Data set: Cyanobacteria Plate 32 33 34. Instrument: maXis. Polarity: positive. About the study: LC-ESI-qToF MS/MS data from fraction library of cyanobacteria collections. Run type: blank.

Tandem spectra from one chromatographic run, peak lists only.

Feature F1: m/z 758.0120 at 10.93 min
161.116 ... 182 | 175.133 ... 230 | 233.174 ... 140 | 447.291 ... 184 | 475.309 ... 160 | 505.336 ... 161 | 549.358 ... 172 | 607.404 ... 218 | 621.420 ... 187 | 665.453 ... 168 | 679.460 ... 194 | 754.512 ... 131 | 756.273 ... 201 | 758.013 ... 999

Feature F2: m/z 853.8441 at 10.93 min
103.076 ... 508 | 117.091 ... 999 | 161.119 ... 747 | 173.118 ... 539 | 175.133 ... 766 | 549.363 ... 696 | 593.386 ... 537 | 607.403 ... 561 | 651.432 ... 630 | 665.443 ... 563 | 767.510 ... 574 | 781.526 ... 515 | 851.587 ... 705 | 853.844 ... 866

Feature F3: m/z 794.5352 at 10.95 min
115.074 ... 257 | 117.090 ... 311 | 173.117 ... 306 | 175.132 ... 296 | 233.176 ... 246 | 447.289 ... 305 | 505.334 ... 207 | 563.381 ... 206 | 607.402 ... 353 | 665.445 ... 283 | 767.514 ... 277 | 788.795 ... 199 | 792.794 ... 282 | 794.537 ... 999

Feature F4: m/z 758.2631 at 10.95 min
175.132 ... 355 | 233.175 ... 334 | 389.248 ... 309 | 447.294 ... 410 | 505.339 ... 368 | 563.376 ... 289 | 607.403 ... 548 | 621.416 ... 385 | 723.487 ... 481 | 737.499 ... 376 | 755.524 ... 307 | 756.274 ... 431 | 756.520 ... 477 | 758.261 ... 999

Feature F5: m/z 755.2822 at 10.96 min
117.092 ... 622 | 173.117 ... 638 | 175.133 ... 607 | 447.293 ... 583 | 491.323 ... 583 | 505.335 ... 757 | 549.359 ... 661 | 563.377 ... 999 | 593.393 ... 489 | 607.404 ... 690 | 621.423 ... 759 | 665.447 ... 737 | 723.485 ... 996 | 755.289 ... 491

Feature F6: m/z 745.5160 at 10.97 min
175.133 ... 595 | 389.256 ... 622 | 433.276 ... 589 | 447.295 ... 803 | 505.336 ... 584 | 563.376 ... 669 | 621.418 ... 999 | 665.447 ... 819 | 679.459 ... 688 | 723.485 ... 764 | 742.994 ... 887 | 743.248 ... 813 | 743.499 ... 775 | 745.517 ... 774

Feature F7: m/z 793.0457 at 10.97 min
115.075 ... 712 | 117.092 ... 643 | 173.119 ... 712 | 175.134 ... 686 | 233.174 ... 611 | 266.177 ... 594 | 447.292 ... 615 | 563.376 ... 889 | 607.404 ... 701 | 621.422 ... 842 | 665.441 ... 988 | 791.018 ... 580 | 791.292 ... 714 | 793.049 ... 999

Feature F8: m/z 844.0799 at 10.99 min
117.091 ... 308 | 535.345 ... 174 | 549.361 ... 211 | 562.365 ... 189 | 607.407 ... 202 | 651.430 ... 170 | 665.446 ... 251 | 709.471 ... 234 | 723.488 ... 170 | 767.513 ... 188 | 841.573 ... 179 | 841.816 ... 286 | 842.069 ... 211 | 844.081 ... 999

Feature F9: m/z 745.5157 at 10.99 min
117.092 ... 728 | 175.133 ... 602 | 447.292 ... 640 | 549.364 ... 547 | 563.377 ... 910 | 607.401 ... 999 | 621.418 ... 762 | 622.422 ... 560 | 665.447 ... 516 | 723.484 ... 841 | 737.502 ... 503 | 743.250 ... 743 | 743.496 ... 732 | 745.517 ... 981

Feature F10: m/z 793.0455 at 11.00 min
117.091 ... 592 | 161.118 ... 336 | 175.133 ... 421 | 219.159 ... 330 | 233.176 ... 398 | 535.351 ... 353 | 549.364 ... 391 | 607.402 ... 620 | 621.428 ... 408 | 665.445 ... 421 | 679.460 ... 345 | 723.487 ... 340 | 767.511 ... 627 | 793.051 ... 999

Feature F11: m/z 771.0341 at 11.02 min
117.090 ... 499 | 175.134 ... 461 | 233.176 ... 402 | 447.292 ... 421 | 607.402 ... 535 | 665.445 ... 579 | 723.496 ... 424 | 767.522 ... 547 | 768.517 ... 999 | 768.771 ... 867 | 769.019 ... 613 | 769.272 ... 584 | 769.526 ... 578 | 771.038 ... 769

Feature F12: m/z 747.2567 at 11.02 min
175.133 ... 324 | 447.293 ... 341 | 505.336 ... 332 | 549.362 ... 319 | 563.379 ... 294 | 607.403 ... 341 | 621.417 ... 564 | 665.444 ... 456 | 679.461 ... 372 | 723.488 ... 429 | 737.501 ... 306 | 745.266 ... 323 | 745.514 ... 508 | 747.256 ... 999

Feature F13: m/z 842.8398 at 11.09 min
117.091 ... 367 | 161.118 ... 357 | 233.175 ... 360 | 593.390 ... 363 | 607.404 ... 448 | 651.425 ... 337 | 665.445 ... 436 | 709.470 ... 445 | 723.485 ... 378 | 825.559 ... 507 | 839.832 ... 405 | 840.065 ... 324 | 840.573 ... 645 | 842.841 ... 999

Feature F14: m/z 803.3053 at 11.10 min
117.091 ... 999 | 161.118 ... 438 | 175.134 ... 604 | 233.175 ... 453 | 491.319 ... 564 | 549.362 ... 508 | 563.377 ... 668 | 607.402 ... 578 | 665.445 ... 759 | 709.471 ... 604 | 723.486 ... 655 | 767.515 ... 596 | 781.528 ... 713 | 783.530 ... 507

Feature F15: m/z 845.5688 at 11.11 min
117.091 ... 127 | 447.290 ... 128 | 607.405 ... 125 | 651.429 ... 129 | 665.444 ... 134 | 723.482 ... 154 | 808.799 ... 124 | 842.062 ... 123 | 842.580 ... 219 | 842.840 ... 248 | 843.092 ... 318 | 843.342 ... 176 | 843.830 ... 470 | 845.572 ... 999

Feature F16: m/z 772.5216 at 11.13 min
117.091 ... 466 | 175.132 ... 339 | 505.333 ... 476 | 549.360 ... 365 | 563.376 ... 671 | 607.405 ... 295 | 621.417 ... 417 | 665.444 ... 354 | 723.487 ... 524 | 767.506 ... 470 | 768.765 ... 341 | 769.015 ... 438 | 769.266 ... 300 | 772.522 ... 999

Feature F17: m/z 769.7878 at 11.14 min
117.091 ... 595 | 173.117 ... 444 | 175.134 ... 605 | 505.332 ... 786 | 549.358 ... 576 | 563.371 ... 468 | 665.444 ... 999 | 679.458 ... 496 | 723.486 ... 515 | 766.283 ... 446 | 767.278 ... 441 | 767.518 ... 633 | 767.772 ... 608 | 769.779 ... 480

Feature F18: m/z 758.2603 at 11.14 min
117.090 ... 450 | 175.132 ... 362 | 186.122 ... 365 | 505.334 ... 460 | 549.361 ... 431 | 563.374 ... 361 | 607.404 ... 536 | 621.414 ... 373 | 665.448 ... 463 | 679.460 ... 488 | 723.486 ... 402 | 756.268 ... 381 | 756.516 ... 583 | 758.263 ... 999

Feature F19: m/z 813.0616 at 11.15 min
103.075 ... 432 | 161.117 ... 265 | 173.117 ... 344 | 175.135 ... 386 | 491.323 ... 257 | 593.390 ... 278 | 621.414 ... 228 | 651.427 ... 245 | 665.443 ... 297 | 808.798 ... 630 | 809.048 ... 999 | 809.292 ... 733 | 809.549 ... 530 | 809.801 ... 291

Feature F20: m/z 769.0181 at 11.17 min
115.075 ... 586 | 117.091 ... 565 | 175.133 ... 717 | 447.291 ... 626 | 505.340 ... 658 | 549.357 ... 999 | 563.375 ... 581 | 607.402 ... 689 | 621.419 ... 616 | 665.443 ... 731 | 679.461 ... 533 | 723.485 ... 761 | 767.027 ... 463 | 769.018 ... 714

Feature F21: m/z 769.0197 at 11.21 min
115.075 ... 498 | 117.091 ... 662 | 175.133 ... 576 | 233.175 ... 670 | 447.290 ... 481 | 491.316 ... 568 | 505.334 ... 873 | 549.359 ... 515 | 563.376 ... 649 | 607.402 ... 500 | 621.420 ... 737 | 665.444 ... 701 | 709.471 ... 539 | 769.022 ... 999

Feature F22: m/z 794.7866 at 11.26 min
117.091 ... 434 | 157.121 ... 285 | 175.136 ... 353 | 331.211 ... 377 | 549.362 ... 554 | 607.407 ... 531 | 621.420 ... 308 | 665.449 ... 411 | 709.475 ... 442 | 724.495 ... 291 | 791.803 ... 313 | 792.799 ... 348 | 793.045 ... 681 | 794.786 ... 999

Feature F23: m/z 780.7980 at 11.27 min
117.090 ... 958 | 161.119 ... 506 | 175.133 ... 552 | 389.249 ... 645 | 505.335 ... 566 | 549.364 ... 788 | 607.404 ... 732 | 621.419 ... 625 | 651.428 ... 522 | 665.446 ... 778 | 723.483 ... 698 | 767.516 ... 543 | 777.787 ... 538 | 780.793 ... 999

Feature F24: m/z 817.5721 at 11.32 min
117.090 ... 496 | 505.336 ... 597 | 549.358 ... 432 | 593.381 ... 498 | 607.403 ... 543 | 621.418 ... 719 | 651.431 ... 587 | 665.440 ... 617 | 679.457 ... 471 | 709.472 ... 494 | 767.511 ... 508 | 814.312 ... 432 | 816.055 ... 438 | 817.574 ... 999

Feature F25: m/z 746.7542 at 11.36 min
175.134 ... 169 | 447.294 ... 234 | 491.320 ... 157 | 505.337 ... 187 | 549.361 ... 208 | 563.376 ... 176 | 607.404 ... 289 | 621.419 ... 257 | 665.451 ... 195 | 679.460 ... 208 | 723.489 ... 155 | 743.250 ... 191 | 744.272 ... 150 | 746.758 ... 999

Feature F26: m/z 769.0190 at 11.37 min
115.075 ... 455 | 117.091 ... 733 | 447.293 ... 674 | 505.337 ... 673 | 549.360 ... 536 | 563.379 ... 864 | 607.404 ... 865 | 621.420 ... 712 | 651.429 ... 461 | 665.446 ... 858 | 679.462 ... 555 | 723.488 ... 999 | 767.274 ... 448 | 769.022 ... 888

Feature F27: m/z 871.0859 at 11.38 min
117.090 ... 461 | 147.103 ... 246 | 175.132 ... 332 | 563.369 ... 312 | 593.273 ... 240 | 665.447 ... 349 | 867.340 ... 353 | 867.582 ... 472 | 867.825 ... 352 | 868.096 ... 311 | 868.599 ... 294 | 868.852 ... 254 | 869.351 ... 451 | 871.084 ... 999

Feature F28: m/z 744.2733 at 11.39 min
117.091 ... 563 | 233.174 ... 516 | 389.251 ... 566 | 433.280 ... 518 | 447.293 ... 534 | 505.334 ... 670 | 549.356 ... 500 | 563.376 ... 999 | 607.405 ... 702 | 621.415 ... 759 | 679.462 ... 641 | 723.490 ... 653 | 737.500 ... 504 | 742.008 ... 448

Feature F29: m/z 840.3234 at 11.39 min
117.091 ... 943 | 175.133 ... 626 | 491.322 ... 657 | 549.360 ... 976 | 593.386 ... 662 | 607.402 ... 894 | 651.430 ... 899 | 665.445 ... 999 | 695.458 ... 562 | 709.469 ... 600 | 723.486 ... 954 | 753.493 ... 751 | 767.510 ... 938 | 825.551 ... 893

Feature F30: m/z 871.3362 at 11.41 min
117.091 ... 354 | 161.120 ... 270 | 175.131 ... 297 | 389.255 ... 286 | 593.270 ... 381 | 651.432 ... 350 | 709.470 ... 277 | 767.513 ... 381 | 867.585 ... 334 | 868.350 ... 329 | 868.609 ... 335 | 869.347 ... 374 | 869.600 ... 786 | 871.334 ... 999

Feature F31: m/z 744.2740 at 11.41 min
115.076 ... 491 | 117.092 ... 575 | 175.133 ... 549 | 447.292 ... 530 | 491.318 ... 529 | 505.334 ... 911 | 549.360 ... 789 | 563.375 ... 999 | 621.416 ... 658 | 665.442 ... 610 | 679.457 ... 726 | 723.483 ... 794 | 737.501 ... 503 | 744.272 ... 448

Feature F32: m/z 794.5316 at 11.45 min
117.091 ... 429 | 157.120 ... 542 | 161.117 ... 326 | 173.116 ... 425 | 175.134 ... 472 | 219.157 ... 377 | 233.177 ... 411 | 475.294 ... 321 | 607.397 ... 490 | 651.420 ... 312 | 710.477 ... 321 | 737.490 ... 364 | 767.507 ... 328 | 794.534 ... 999

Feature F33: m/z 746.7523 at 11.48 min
117.091 ... 128 | 233.175 ... 123 | 389.250 ... 118 | 447.292 ... 157 | 491.318 ... 128 | 505.334 ... 196 | 549.357 ... 128 | 563.374 ... 196 | 607.397 ... 275 | 665.444 ... 145 | 679.461 ... 138 | 723.486 ... 141 | 743.496 ... 149 | 746.752 ... 999

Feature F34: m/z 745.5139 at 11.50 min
175.133 ... 674 | 233.174 ... 589 | 447.293 ... 632 | 460.297 ... 486 | 505.330 ... 542 | 549.358 ... 479 | 563.376 ... 749 | 607.404 ... 522 | 621.419 ... 588 | 665.442 ... 482 | 737.496 ... 644 | 742.995 ... 477 | 743.501 ... 566 | 745.518 ... 999

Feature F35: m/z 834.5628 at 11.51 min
491.319 ... 295 | 505.336 ... 242 | 549.361 ... 273 | 607.402 ... 281 | 651.430 ... 293 | 665.441 ... 392 | 723.486 ... 314 | 830.805 ... 439 | 831.065 ... 347 | 831.313 ... 436 | 831.567 ... 329 | 831.833 ... 324 | 832.820 ... 270 | 834.562 ... 999

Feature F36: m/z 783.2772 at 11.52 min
117.091 ... 105 | 447.293 ... 105 | 549.362 ... 96 | 563.378 ... 137 | 607.402 ... 130 | 621.412 ... 143 | 651.428 ... 92 | 665.446 ... 134 | 709.472 ... 138 | 723.488 ... 203 | 780.017 ... 91 | 780.798 ... 130 | 781.528 ... 122 | 783.278 ... 999

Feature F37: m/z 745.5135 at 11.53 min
389.251 ... 902 | 433.280 ... 637 | 447.291 ... 660 | 505.333 ... 871 | 563.374 ... 595 | 607.402 ... 995 | 621.416 ... 895 | 665.440 ... 930 | 679.462 ... 565 | 723.482 ... 870 | 737.502 ... 622 | 743.249 ... 798 | 743.509 ... 945 | 745.514 ... 999

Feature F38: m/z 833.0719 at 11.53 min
117.091 ... 373 | 533.339 ... 369 | 607.402 ... 587 | 665.444 ... 531 | 723.488 ... 450 | 781.531 ... 362 | 829.562 ... 357 | 829.813 ... 357 | 830.559 ... 496 | 830.811 ... 999 | 831.058 ... 800 | 831.307 ... 546 | 831.567 ... 454 | 833.071 ... 819

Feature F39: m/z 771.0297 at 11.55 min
447.291 ... 422 | 491.315 ... 298 | 505.334 ... 298 | 549.360 ... 315 | 607.403 ... 322 | 621.414 ... 518 | 665.439 ... 608 | 723.481 ... 320 | 767.523 ... 516 | 768.515 ... 965 | 768.763 ... 999 | 769.016 ... 576 | 769.271 ... 474 | 771.031 ... 982

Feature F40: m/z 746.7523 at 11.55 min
389.248 ... 132 | 447.294 ... 181 | 505.335 ... 285 | 540.357 ... 122 | 549.358 ... 234 | 563.374 ... 188 | 607.397 ... 183 | 621.415 ... 180 | 679.456 ... 197 | 723.487 ... 162 | 737.494 ... 151 | 743.245 ... 139 | 743.495 ... 128 | 746.752 ... 999

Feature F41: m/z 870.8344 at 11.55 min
115.076 ... 166 | 593.275 ... 254 | 651.426 ... 199 | 709.467 ... 168 | 723.485 ... 208 | 825.550 ... 204 | 867.326 ... 258 | 867.588 ... 163 | 867.833 ... 227 | 868.085 ... 200 | 868.352 ... 179 | 868.609 ... 219 | 868.854 ... 219 | 870.838 ... 999

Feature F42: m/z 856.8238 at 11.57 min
117.090 ... 388 | 172.107 ... 498 | 173.117 ... 400 | 205.143 ... 422 | 447.294 ... 398 | 497.318 ... 422 | 549.359 ... 344 | 621.423 ... 379 | 723.482 ... 435 | 767.511 ... 483 | 819.550 ... 422 | 853.578 ... 427 | 855.073 ... 999 | 856.830 ... 647

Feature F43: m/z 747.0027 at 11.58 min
117.092 ... 214 | 389.252 ... 281 | 447.289 ... 377 | 460.300 ... 192 | 491.317 ... 206 | 505.332 ... 344 | 563.376 ... 183 | 607.399 ... 192 | 621.418 ... 315 | 665.445 ... 307 | 679.458 ... 219 | 737.502 ... 269 | 745.265 ... 194 | 747.004 ... 999

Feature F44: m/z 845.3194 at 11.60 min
549.365 ... 111 | 593.388 ... 112 | 621.419 ... 111 | 651.429 ... 129 | 665.444 ... 111 | 709.471 ... 124 | 710.471 ... 108 | 839.567 ... 109 | 842.075 ... 106 | 842.593 ... 109 | 842.839 ... 213 | 843.091 ... 189 | 843.344 ... 131 | 845.322 ... 999

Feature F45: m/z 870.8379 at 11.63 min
117.093 ... 248 | 505.328 ... 222 | 593.276 ... 625 | 594.285 ... 241 | 607.407 ... 194 | 651.432 ... 243 | 666.445 ... 247 | 767.514 ... 193 | 867.345 ... 202 | 867.589 ... 207 | 868.096 ... 273 | 868.349 ... 348 | 868.609 ... 446 | 870.839 ... 999

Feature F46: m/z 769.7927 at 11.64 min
117.092 ... 587 | 175.134 ... 612 | 389.253 ... 556 | 447.293 ... 868 | 505.334 ... 547 | 549.362 ... 625 | 563.379 ... 999 | 607.403 ... 885 | 621.417 ... 697 | 665.447 ... 735 | 679.460 ... 591 | 723.490 ... 773 | 767.523 ... 780 | 769.797 ... 537

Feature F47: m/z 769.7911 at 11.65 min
175.133 ... 646 | 402.257 ... 375 | 447.293 ... 375 | 505.334 ... 522 | 549.359 ... 504 | 563.376 ... 999 | 569.379 ... 367 | 607.403 ... 511 | 621.419 ... 812 | 665.443 ... 539 | 666.448 ... 355 | 679.461 ... 474 | 723.486 ... 556 | 767.519 ... 778

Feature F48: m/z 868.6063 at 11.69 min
117.091 ... 278 | 161.117 ... 234 | 175.131 ... 272 | 433.275 ... 331 | 505.334 ... 211 | 549.363 ... 236 | 593.275 ... 999 | 607.401 ... 233 | 651.428 ... 251 | 709.466 ... 251 | 767.510 ... 215 | 811.540 ... 252 | 867.086 ... 285 | 868.612 ... 456

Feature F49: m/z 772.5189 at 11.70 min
389.248 ... 166 | 549.361 ... 160 | 563.375 ... 137 | 607.399 ... 148 | 621.419 ... 227 | 651.422 ... 131 | 665.444 ... 274 | 723.482 ... 138 | 768.766 ... 170 | 769.011 ... 140 | 769.266 ... 135 | 769.523 ... 151 | 770.782 ... 204 | 772.519 ... 999

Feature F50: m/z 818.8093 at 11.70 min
117.091 ... 368 | 175.131 ... 258 | 233.176 ... 348 | 433.273 ... 265 | 447.289 ... 315 | 549.357 ... 273 | 563.375 ... 262 | 665.439 ... 404 | 679.455 ... 265 | 723.480 ... 480 | 767.508 ... 331 | 815.058 ... 275 | 816.554 ... 273 | 818.813 ... 999

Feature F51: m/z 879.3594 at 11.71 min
103.075 ... 702 | 117.089 ... 680 | 175.131 ... 763 | 549.358 ... 610 | 563.375 ... 569 | 591.884 ... 663 | 651.421 ... 688 | 695.456 ... 569 | 709.468 ... 666 | 723.486 ... 776 | 737.491 ... 661 | 767.506 ... 712 | 845.313 ... 999 | 877.102 ... 591

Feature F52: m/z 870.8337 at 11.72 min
117.090 ... 185 | 592.271 ... 385 | 593.276 ... 974 | 593.387 ... 225 | 594.278 ... 414 | 595.281 ... 200 | 607.398 ... 293 | 709.469 ... 176 | 811.535 ... 190 | 867.328 ... 193 | 867.589 ... 224 | 867.836 ... 201 | 868.599 ... 183 | 870.834 ... 999

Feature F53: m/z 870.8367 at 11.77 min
179.120 ... 197 | 549.361 ... 180 | 592.268 ... 383 | 593.278 ... 936 | 594.280 ... 564 | 651.428 ... 175 | 767.512 ... 220 | 867.589 ... 183 | 868.097 ... 224 | 868.353 ... 196 | 868.616 ... 194 | 868.861 ... 208 | 869.102 ... 188 | 870.838 ... 999

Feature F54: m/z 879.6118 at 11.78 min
117.091 ... 710 | 161.117 ... 870 | 389.249 ... 793 | 505.340 ... 923 | 549.364 ... 893 | 607.403 ... 684 | 665.445 ... 723 | 679.457 ... 743 | 709.476 ... 839 | 723.483 ... 697 | 753.494 ... 813 | 839.558 ... 690 | 869.579 ... 806 | 879.617 ... 999

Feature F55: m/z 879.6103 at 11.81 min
117.090 ... 978 | 175.132 ... 754 | 433.280 ... 999 | 447.291 ... 709 | 468.299 ... 670 | 549.364 ... 775 | 584.383 ... 709 | 651.423 ... 878 | 709.466 ... 833 | 767.515 ... 829 | 781.527 ... 687 | 834.309 ... 691 | 876.364 ... 673 | 879.615 ... 701

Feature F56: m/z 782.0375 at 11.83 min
117.090 ... 222 | 175.132 ... 282 | 233.172 ... 224 | 447.294 ... 245 | 607.407 ... 251 | 621.417 ... 265 | 651.436 ... 219 | 665.443 ... 325 | 679.457 ... 222 | 723.484 ... 358 | 777.786 ... 242 | 780.024 ... 329 | 780.308 ... 256 | 782.039 ... 999

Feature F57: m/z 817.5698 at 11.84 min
117.092 ... 494 | 175.135 ... 776 | 447.296 ... 556 | 511.331 ... 423 | 549.364 ... 414 | 607.401 ... 614 | 621.415 ... 526 | 665.442 ... 583 | 679.463 ... 417 | 709.473 ... 571 | 723.485 ... 999 | 781.528 ... 430 | 814.807 ... 494 | 817.578 ... 416

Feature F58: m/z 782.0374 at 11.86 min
389.252 ... 246 | 491.320 ... 289 | 549.363 ... 220 | 563.381 ... 288 | 607.402 ... 271 | 621.412 ... 213 | 665.445 ... 260 | 679.460 ... 396 | 723.487 ... 342 | 737.493 ... 214 | 779.765 ... 391 | 780.017 ... 256 | 780.534 ... 266 | 782.037 ... 999

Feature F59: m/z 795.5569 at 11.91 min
115.075 ... 235 | 117.091 ... 286 | 447.290 ... 310 | 505.331 ... 352 | 563.376 ... 310 | 607.403 ... 349 | 651.430 ... 233 | 665.444 ... 439 | 709.469 ... 264 | 723.487 ... 349 | 793.045 ... 397 | 793.293 ... 444 | 793.546 ... 242 | 794.037 ... 999

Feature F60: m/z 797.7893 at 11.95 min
173.116 ... 170 | 563.383 ... 180 | 607.406 ... 169 | 665.441 ... 150 | 783.026 ... 210 | 783.281 ... 162 | 794.035 ... 144 | 794.290 ... 404 | 794.538 ... 286 | 794.783 ... 190 | 795.041 ... 151 | 795.311 ... 145 | 795.545 ... 160 | 797.791 ... 999

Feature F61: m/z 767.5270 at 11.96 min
117.091 ... 999 | 233.174 ... 665 | 447.293 ... 564 | 505.335 ... 783 | 540.352 ... 616 | 563.378 ... 724 | 607.402 ... 699 | 608.404 ... 599 | 621.418 ... 839 | 665.447 ... 809 | 679.461 ... 658 | 709.471 ... 549 | 723.489 ... 706 | 737.501 ... 582

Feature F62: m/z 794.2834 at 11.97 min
175.133 ... 316 | 233.172 ... 320 | 491.319 ... 273 | 505.335 ... 290 | 549.360 ... 401 | 563.375 ... 280 | 607.399 ... 511 | 665.444 ... 304 | 666.448 ... 287 | 709.469 ... 290 | 723.483 ... 383 | 767.510 ... 320 | 781.524 ... 388 | 794.284 ... 999

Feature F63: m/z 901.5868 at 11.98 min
117.090 ... 157 | 175.134 ... 144 | 531.239 ... 200 | 532.242 ... 161 | 559.234 ... 173 | 563.266 ... 443 | 591.258 ... 763 | 592.265 ... 243 | 607.406 ... 136 | 622.279 ... 175 | 623.284 ... 330 | 797.523 ... 155 | 869.561 ... 144 | 901.583 ... 999

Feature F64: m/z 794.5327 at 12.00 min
117.091 ... 349 | 175.132 ... 487 | 447.294 ... 315 | 491.315 ... 297 | 549.361 ... 567 | 607.402 ... 579 | 621.414 ... 475 | 665.445 ... 464 | 679.466 ... 367 | 723.482 ... 521 | 767.513 ... 331 | 781.528 ... 347 | 792.799 ... 336 | 794.534 ... 999

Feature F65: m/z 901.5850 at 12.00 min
161.115 ... 111 | 531.239 ... 209 | 559.230 ... 245 | 563.265 ... 339 | 564.271 ... 165 | 591.260 ... 621 | 592.261 ... 300 | 623.290 ... 330 | 624.291 ... 182 | 737.501 ... 128 | 825.558 ... 104 | 869.580 ... 150 | 881.580 ... 138 | 901.585 ... 999

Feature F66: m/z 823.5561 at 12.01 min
175.132 ... 246 | 233.174 ... 274 | 607.401 ... 225 | 808.791 ... 490 | 809.041 ... 595 | 809.298 ... 344 | 809.552 ... 211 | 819.552 ... 254 | 819.806 ... 606 | 820.050 ... 999 | 820.303 ... 423 | 820.549 ... 370 | 820.807 ... 246 | 823.559 ... 302

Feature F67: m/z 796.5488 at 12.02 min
233.174 ... 272 | 491.321 ... 280 | 563.376 ... 244 | 607.406 ... 314 | 665.441 ... 350 | 709.470 ... 286 | 781.524 ... 276 | 793.046 ... 275 | 794.034 ... 830 | 794.281 ... 999 | 794.535 ... 905 | 794.786 ... 820 | 795.031 ... 340 | 796.548 ... 476

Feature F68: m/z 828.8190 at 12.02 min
115.074 ... 551 | 175.133 ... 745 | 549.360 ... 571 | 607.399 ... 612 | 665.445 ... 741 | 709.475 ... 499 | 723.485 ... 802 | 767.509 ... 628 | 781.530 ... 530 | 808.543 ... 628 | 808.793 ... 952 | 809.044 ... 999 | 809.294 ... 951 | 825.554 ... 553

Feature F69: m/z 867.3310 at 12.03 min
117.091 ... 999 | 157.123 ... 499 | 161.118 ... 423 | 173.117 ... 480 | 179.115 ... 425 | 549.357 ... 434 | 593.278 ... 622 | 593.384 ... 447 | 607.398 ... 614 | 651.428 ... 658 | 665.441 ... 852 | 781.527 ... 614 | 825.557 ... 445 | 867.334 ... 654

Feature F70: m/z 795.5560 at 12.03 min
115.077 ... 674 | 447.290 ... 688 | 607.404 ... 696 | 665.443 ... 775 | 709.474 ... 741 | 723.484 ... 710 | 781.530 ... 713 | 782.528 ... 730 | 792.796 ... 802 | 793.050 ... 954 | 793.288 ... 819 | 793.538 ... 929 | 794.032 ... 999 | 795.553 ... 722

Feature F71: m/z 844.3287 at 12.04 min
175.134 ... 253 | 505.338 ... 182 | 607.400 ... 234 | 621.419 ... 219 | 665.443 ... 215 | 709.466 ... 225 | 723.488 ... 236 | 839.572 ... 195 | 841.578 ... 183 | 841.818 ... 198 | 842.062 ... 174 | 842.316 ... 248 | 842.587 ... 375 | 844.329 ... 999

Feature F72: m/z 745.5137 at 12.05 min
175.133 ... 760 | 331.211 ... 451 | 497.321 ... 426 | 549.363 ... 573 | 563.375 ... 753 | 607.402 ... 702 | 621.417 ... 762 | 622.419 ... 515 | 665.445 ... 571 | 723.484 ... 555 | 737.498 ... 539 | 743.501 ... 582 | 743.994 ... 448 | 745.510 ... 999

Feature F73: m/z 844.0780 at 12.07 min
115.076 ... 246 | 491.318 ... 255 | 504.326 ... 212 | 505.334 ... 261 | 607.404 ... 424 | 651.428 ... 276 | 665.445 ... 243 | 709.468 ... 302 | 808.539 ... 269 | 809.047 ... 222 | 841.566 ... 232 | 841.813 ... 262 | 842.330 ... 300 | 844.080 ... 999

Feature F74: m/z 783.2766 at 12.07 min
117.091 ... 132 | 175.132 ... 124 | 433.279 ... 107 | 505.334 ... 135 | 593.388 ... 107 | 607.403 ... 131 | 621.418 ... 129 | 648.421 ... 107 | 665.445 ... 124 | 679.463 ... 170 | 723.491 ... 141 | 780.799 ... 141 | 781.536 ... 124 | 783.279 ... 999

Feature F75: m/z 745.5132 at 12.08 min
117.091 ... 602 | 389.251 ... 528 | 447.295 ... 529 | 505.332 ... 709 | 549.362 ... 688 | 563.375 ... 543 | 564.378 ... 528 | 607.403 ... 843 | 621.416 ... 719 | 665.441 ... 701 | 679.459 ... 576 | 737.498 ... 500 | 743.504 ... 548 | 745.522 ... 999

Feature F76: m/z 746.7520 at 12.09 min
161.115 ... 157 | 186.123 ... 140 | 215.141 ... 128 | 447.293 ... 192 | 491.316 ... 155 | 505.332 ... 168 | 563.377 ... 224 | 607.398 ... 175 | 621.418 ... 142 | 665.446 ... 152 | 679.460 ... 192 | 723.490 ... 239 | 737.497 ... 153 | 746.750 ... 999

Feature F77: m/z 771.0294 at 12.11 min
175.133 ... 436 | 389.249 ... 381 | 447.291 ... 347 | 505.331 ... 468 | 549.358 ... 387 | 607.400 ... 409 | 665.442 ... 430 | 679.456 ... 358 | 723.482 ... 435 | 768.515 ... 474 | 768.762 ... 451 | 769.015 ... 464 | 769.526 ... 528 | 771.033 ... 999

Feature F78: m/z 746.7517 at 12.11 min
115.074 ... 115 | 447.289 ... 109 | 549.361 ... 127 | 563.375 ... 115 | 607.401 ... 203 | 665.443 ... 100 | 679.464 ... 110 | 710.469 ... 103 | 723.482 ... 140 | 737.501 ... 127 | 741.265 ... 108 | 743.253 ... 100 | 743.499 ... 185 | 746.753 ... 999

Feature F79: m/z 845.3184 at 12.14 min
475.302 ... 103 | 491.319 ... 90 | 505.336 ... 127 | 651.428 ... 109 | 679.458 ... 120 | 709.469 ... 102 | 723.489 ... 92 | 767.511 ... 111 | 781.531 ... 97 | 839.574 ... 105 | 842.317 ... 95 | 842.848 ... 106 | 843.586 ... 103 | 845.321 ... 999

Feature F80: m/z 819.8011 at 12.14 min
117.091 ... 181 | 219.156 ... 112 | 389.249 ... 123 | 489.324 ... 103 | 540.355 ... 100 | 549.359 ... 97 | 593.384 ... 107 | 621.420 ... 182 | 679.455 ... 102 | 798.523 ... 97 | 816.806 ... 95 | 817.327 ... 130 | 817.562 ... 93 | 819.804 ... 999

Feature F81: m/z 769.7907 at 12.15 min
447.293 ... 433 | 505.333 ... 999 | 549.363 ... 397 | 563.375 ... 514 | 607.402 ... 433 | 621.420 ... 634 | 665.445 ... 384 | 679.461 ... 479 | 723.487 ... 570 | 737.497 ... 513 | 766.776 ... 527 | 767.021 ... 420 | 767.518 ... 605 | 769.786 ... 450

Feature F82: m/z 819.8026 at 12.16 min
115.075 ... 168 | 117.090 ... 183 | 173.117 ... 200 | 233.174 ... 179 | 433.276 ... 165 | 505.343 ... 143 | 549.356 ... 215 | 563.379 ... 141 | 621.421 ... 207 | 665.448 ... 263 | 723.485 ... 209 | 781.529 ... 236 | 817.319 ... 147 | 819.805 ... 999

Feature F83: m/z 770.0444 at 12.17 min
389.253 ... 631 | 447.295 ... 617 | 491.320 ... 614 | 505.334 ... 825 | 549.363 ... 602 | 563.380 ... 938 | 607.404 ... 874 | 621.421 ... 727 | 665.446 ... 924 | 679.459 ... 581 | 723.488 ... 586 | 767.520 ... 999 | 768.516 ... 680 | 770.046 ... 608

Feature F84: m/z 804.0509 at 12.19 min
117.091 ... 696 | 175.133 ... 877 | 233.175 ... 688 | 505.334 ... 699 | 563.377 ... 673 | 607.406 ... 999 | 621.420 ... 822 | 651.432 ... 629 | 665.444 ... 848 | 679.460 ... 595 | 723.489 ... 738 | 737.504 ... 715 | 767.509 ... 721 | 781.532 ... 774

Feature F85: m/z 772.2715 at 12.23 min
117.092 ... 80 | 447.294 ... 106 | 505.335 ... 82 | 549.359 ... 124 | 563.379 ... 130 | 607.402 ... 128 | 621.414 ... 110 | 665.446 ... 121 | 679.464 ... 118 | 723.483 ... 114 | 737.506 ... 80 | 768.771 ... 117 | 769.787 ... 100 | 772.273 ... 999

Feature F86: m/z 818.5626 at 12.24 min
103.075 ... 611 | 175.135 ... 783 | 491.326 ... 355 | 549.367 ... 289 | 607.401 ... 421 | 666.450 ... 303 | 723.486 ... 434 | 781.526 ... 490 | 797.542 ... 325 | 797.787 ... 335 | 798.040 ... 596 | 798.290 ... 381 | 816.315 ... 308 | 818.558 ... 999

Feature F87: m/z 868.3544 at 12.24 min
117.091 ... 557 | 175.133 ... 368 | 389.248 ... 357 | 505.332 ... 372 | 549.359 ... 360 | 607.403 ... 666 | 651.428 ... 457 | 665.446 ... 773 | 709.473 ... 536 | 767.518 ... 635 | 866.101 ... 367 | 866.343 ... 457 | 866.589 ... 411 | 868.360 ... 999

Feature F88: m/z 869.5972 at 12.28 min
491.318 ... 227 | 505.339 ... 192 | 549.360 ... 174 | 593.277 ... 315 | 607.406 ... 220 | 665.444 ... 186 | 709.474 ... 253 | 723.490 ... 283 | 825.557 ... 244 | 867.079 ... 225 | 867.329 ... 219 | 867.581 ... 354 | 867.840 ... 290 | 869.602 ... 999

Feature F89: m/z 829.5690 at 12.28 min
115.076 ... 575 | 175.132 ... 581 | 433.279 ... 643 | 563.377 ... 662 | 607.402 ... 684 | 621.424 ... 606 | 651.431 ... 802 | 665.449 ... 731 | 679.460 ... 628 | 723.484 ... 662 | 808.795 ... 816 | 809.046 ... 999 | 809.549 ... 563 | 829.568 ... 850

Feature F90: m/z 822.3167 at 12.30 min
665.444 ... 230 | 808.549 ... 192 | 808.798 ... 419 | 809.048 ... 231 | 809.304 ... 169 | 809.551 ... 162 | 818.570 ... 161 | 818.815 ... 267 | 819.554 ... 622 | 819.804 ... 809 | 820.053 ... 999 | 820.308 ... 515 | 820.559 ... 364 | 820.810 ... 194

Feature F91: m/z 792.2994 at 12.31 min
491.322 ... 573 | 505.335 ... 723 | 549.364 ... 650 | 563.377 ... 533 | 607.402 ... 531 | 621.419 ... 565 | 665.445 ... 674 | 679.466 ... 550 | 709.472 ... 648 | 723.489 ... 858 | 737.499 ... 517 | 772.272 ... 797 | 772.520 ... 999 | 772.775 ... 972
